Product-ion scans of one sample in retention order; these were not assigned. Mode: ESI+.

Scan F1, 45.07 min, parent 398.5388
207.960  2; 232.811  2; 233.068  12
240.008  51; 241.017  18; 241.166  3
249.086  4; 250.021  14; 250.161  2
251.084  1; 267.059  11; 268.083  96
269.078  18; 272.148  3; 284.949  4
296.098  100; 297.096  17; 314.118  83
315.072  4; 327.180  4; 368.195  5
369.184  52; 370.156  19; 379.273  2
380.245  5

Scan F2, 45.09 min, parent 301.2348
244.990  100; 245.258  6

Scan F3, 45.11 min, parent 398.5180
221.962  3; 223.960  2; 225.992  3
231.992  3; 234.055  2; 235.179  3
240.044  100; 241.042  14; 250.019  9
251.053  6; 251.994  3; 266.096  2
267.088  11; 268.050  77; 268.333  2
269.051  18; 270.015  9; 278.085  1
286.117  1; 296.073  88; 297.160  8
314.109  88; 315.031  9; 315.232  3
333.211  3; 354.304  1; 368.062  5
369.126  54; 369.452  2; 370.130  19
370.411  1

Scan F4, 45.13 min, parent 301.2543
245.080  100; 245.281  12; 266.776  11
282.989  8

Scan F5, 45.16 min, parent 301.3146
244.975  100

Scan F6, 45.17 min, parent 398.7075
208.117  3; 222.085  3; 224.092  7
227.035  5; 227.992  2; 233.014  3
239.023  8; 240.083  58; 241.074  10
250.044  11; 250.959  1; 252.054  3
255.059  6; 256.055  1; 267.068  5
268.067  76; 269.035  19; 269.236  1
270.085  2; 285.054  2; 296.070  100
296.291  5; 297.145  11; 299.201  4
314.126  63; 315.129  12; 321.086  2
337.086  10; 341.149  3; 353.273  3
354.304  5; 369.175  58; 370.130  13
370.285  3; 380.337  3; 381.179  4

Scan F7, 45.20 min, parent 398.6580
208.117  8; 221.898  4; 222.170  1
225.991  2; 227.054  12; 232.023  4
232.902  5; 240.054  100; 241.134  9
250.004  13; 251.057  14; 255.092  4
256.109  12; 266.022  7; 267.084  4
268.068  100; 269.021  21; 270.098  7
286.117  4; 296.086  73; 296.341  6
297.077  15; 299.305  4; 309.148  2
314.112  66; 315.073  11; 317.117  2
356.305  7; 368.208  12; 369.182  41
369.358  3; 370.238  5; 380.368  8
381.305  6

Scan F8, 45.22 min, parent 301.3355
245.020  100

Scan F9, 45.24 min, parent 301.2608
244.867  100; 245.135  3; 284.117  53

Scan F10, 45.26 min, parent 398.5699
205.960  2; 210.054  3; 217.108  4
220.117  5; 224.054  11; 225.034  4
226.967  12; 227.154  7; 229.148  3
233.067  7; 239.061  7; 240.051  43
241.055  42; 249.085  2; 250.123  8
255.042  32; 266.013  4; 267.023  7
268.068  100; 269.055  29; 269.266  4
270.035  5; 287.098  13; 294.211  2
296.106  93; 297.070  8; 300.053  3
310.148  6; 314.118  88; 315.189  6
352.210  3; 362.276  2; 368.172  11
369.121  37; 369.355  4; 370.242  24

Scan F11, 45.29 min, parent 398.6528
203.117  5; 213.053  1; 215.086  3
224.117  4; 227.139  13; 228.145  4
232.891  3; 239.023  7; 240.098  52
240.995  4; 245.055  7; 250.042  21
252.070  4; 253.054  3; 255.074  22
266.022  3; 267.069  18; 268.074  100
269.054  24; 272.206  9; 285.159  16
285.992  5; 287.050  16; 296.100  72
297.078  4; 299.023  3; 299.261  1
314.123  89; 314.934  3; 315.132  1
363.211  2; 368.179  4; 369.175  44
370.080  14; 370.179  2; 380.335  4

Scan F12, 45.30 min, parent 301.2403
245.001  100; 245.203  30; 283.177  30

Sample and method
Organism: Salinispora
Mass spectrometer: amaZon X
Preparation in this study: Crude extracts of Salinispora cultures analysed by LC-MS/MS in positive mode on an amaZon X ion-trap instrument.
Material: crude extract of culture
Method: positive mode, amaZon X ion trap
Study: Salinispora species from Brazil
MassIVE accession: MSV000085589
